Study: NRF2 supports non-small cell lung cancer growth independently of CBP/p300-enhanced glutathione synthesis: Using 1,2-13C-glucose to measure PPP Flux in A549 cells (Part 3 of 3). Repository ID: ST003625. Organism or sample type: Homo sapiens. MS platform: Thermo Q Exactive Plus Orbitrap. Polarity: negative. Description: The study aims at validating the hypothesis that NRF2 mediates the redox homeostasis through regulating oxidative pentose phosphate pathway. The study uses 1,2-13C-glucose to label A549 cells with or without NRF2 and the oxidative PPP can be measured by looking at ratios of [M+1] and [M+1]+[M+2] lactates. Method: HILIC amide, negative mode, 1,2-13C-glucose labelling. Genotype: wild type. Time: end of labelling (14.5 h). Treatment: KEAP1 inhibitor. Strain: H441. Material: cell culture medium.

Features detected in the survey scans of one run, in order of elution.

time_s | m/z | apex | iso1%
453 | 96.968 | 7.1e5 | -
453 | 125.899 | 2.2e5 | -
453 | 137.026 | 1.0e5 | -
453 | 172.884 | 7.4e4 | -
454 | 96.968 | 7.2e5 | -
454 | 116.923 | 7.2e4 | -
455 | 99.924 | 1.1e5 | -
455 | 169.876 | 9.7e4 | -
456 | 76.969 | 1.2e5 | -
456 | 173.030 | 7.9e4 | -
456 | 117.927 | 1.2e6 | -
456 | 155.063 | 1.1e5 | -
456 | 116.968 | 8.0e4 | -
457 | 125.899 | 1.7e5 | -
458 | 117.927 | 1.1e6 | -
458 | 154.994 | 1.4e5 | -
458 | 172.884 | 7.5e4 | -
458 | 116.886 | 8.7e4 | -
458 | 368.871 | 1.0e5 | -
459 | 94.979 | 1.3e6 | 6
459 | 125.899 | 1.9e5 | -
460 | 94.979 | 1.3e6 | -
460 | 125.899 | 1.8e5 | -
460 | 154.938 | 1.1e5 | -
461 | 76.969 | 1.2e5 | -
461 | 172.949 | 8.5e4 | -
461 | 117.927 | 1.1e6 | -
461 | 116.933 | 5.2e5 | -
462 | 94.979 | 1.3e6 | -
462 | 125.899 | 2.1e5 | -
462 | 155.063 | 1.1e5 | -
462 | 116.968 | 8.0e4 | -
463 | 94.979 | 1.3e6 | -
463 | 137.026 | 8.8e4 | -
464 | 95.980 | 7.2e4 | -
465 | 377.396 | 9.1e4 | -
465 | 117.927 | 1.2e6 | -
465 | 137.026 | 9.7e4 | -
466 | 116.933 | 5.1e5 | -
466 | 94.979 | 1.3e6 | -
